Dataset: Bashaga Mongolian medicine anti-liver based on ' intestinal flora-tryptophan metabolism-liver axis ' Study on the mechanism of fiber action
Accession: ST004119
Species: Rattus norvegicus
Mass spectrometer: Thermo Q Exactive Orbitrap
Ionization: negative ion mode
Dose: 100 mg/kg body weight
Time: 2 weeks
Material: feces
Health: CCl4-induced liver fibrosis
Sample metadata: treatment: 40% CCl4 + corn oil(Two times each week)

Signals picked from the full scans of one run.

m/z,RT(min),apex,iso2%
603.1863,6.08,8.7e4,-
511.2728,6.08,8.5e4,-
441.2855,6.08,6.8e4,-
386.2911,6.08,6.7e4,-
527.3034,6.08,4.8e4,-
533.3108,6.08,4.2e4,-
123.0074,6.08,3.9e4,-
146.0236,6.08,3.3e4,-
419.2435,6.08,3.1e4,-
643.3228,6.11,1.4e5,-
466.3252,6.11,9.7e4,-
490.3251,6.11,9.1e4,-
525.2880,6.11,9.0e4,-
324.8460,6.11,7.2e4,-
279.7964,6.11,6.9e4,-
169.8865,6.11,4.9e4,-
308.8635,6.11,4.4e4,-
425.1999,6.11,3.5e4,-
145.9295,6.11,3.3e4,-
395.2434,6.11,2.9e4,-
509.2572,6.11,2.8e4,-
462.3213,6.15,2.5e5,-
215.1646,6.15,2.3e5,-
465.2975,6.15,1.8e5,-
665.2375,6.15,1.4e5,-
379.2160,6.15,1.4e5,-
748.3879,6.15,1.2e5,-
638.2184,6.15,1.1e5,-
404.3277,6.15,1.0e5,-
207.1382,6.15,1.0e5,-
401.2809,6.15,8.8e4,-
501.2860,6.15,7.6e4,-
531.2975,6.15,7.5e4,-
455.2667,6.15,6.4e4,-
383.2420,6.15,6.0e4,-
525.3790,6.15,4.7e4,-
583.3846,6.15,3.5e4,-
537.2159,6.18,2.5e5,-
277.1807,6.18,2.1e5,-
476.2630,6.18,2.1e5,-
209.9483,6.18,1.4e5,-
166.8907,6.18,1.2e5,-
448.3150,6.18,8.7e4,-
319.1913,6.18,6.4e4,-
320.8860,6.18,6.1e4,-
841.6176,6.18,4.5e4,-
401.2691,6.18,4.3e4,-
467.2782,6.18,4.2e4,-
553.3379,6.18,3.1e4,-
361.2053,6.22,1.8e5,-
584.2121,6.22,1.5e5,-
401.2343,6.22,8.1e4,-
500.3334,6.22,5.1e4,-
659.4732,6.22,4.0e4,-
111.0186,6.22,3.9e4,-
671.3488,6.26,2.0e5,-
372.1661,6.26,1.9e5,-
185.8647,6.26,1.8e5,-
139.8715,6.26,1.8e5,-
622.1890,6.26,9.7e4,-
483.3103,6.26,9.1e4,-
379.2485,6.26,8.4e4,-
514.3387,6.26,5.9e4,-
361.2390,6.26,4.8e4,-
534.1919,6.29,4.8e5,-
558.3043,6.29,4.5e5,-
541.3151,6.29,3.9e5,-
865.6183,6.29,2.9e5,-
510.3255,6.29,2.8e5,-
552.1265,6.29,2.6e5,81
351.1846,6.29,2.5e5,-
837.4950,6.29,2.5e5,-
516.1500,6.29,2.3e5,-
521.2423,6.29,2.1e5,-
653.2368,6.29,2.0e5,-
598.1920,6.29,1.9e5,-
571.1955,6.29,1.7e5,-
539.2159,6.29,1.7e5,-
573.2515,6.29,1.5e5,-
544.1761,6.29,1.4e5,-
559.1964,6.29,1.4e5,-
517.1544,6.29,1.3e5,-
667.4751,6.29,1.3e5,-
544.2505,6.29,1.3e5,-
159.8775,6.29,1.3e5,-
549.2889,6.29,1.2e5,-
391.4936,6.29,1.2e5,-
377.1998,6.29,1.1e5,-
449.2434,6.29,1.0e5,-
556.1205,6.29,1.0e5,-
489.2147,6.29,7.9e4,-
403.2152,6.29,7.7e4,-
190.8576,6.29,7.7e4,-
357.2646,6.29,7.1e4,-
119.9456,6.29,6.3e4,-
493.2635,6.29,5.4e4,-
538.3831,6.29,3.1e4,-
533.3483,6.29,2.9e4,-
148.9176,6.29,2.9e4,-
216.8839,6.29,2.7e4,-
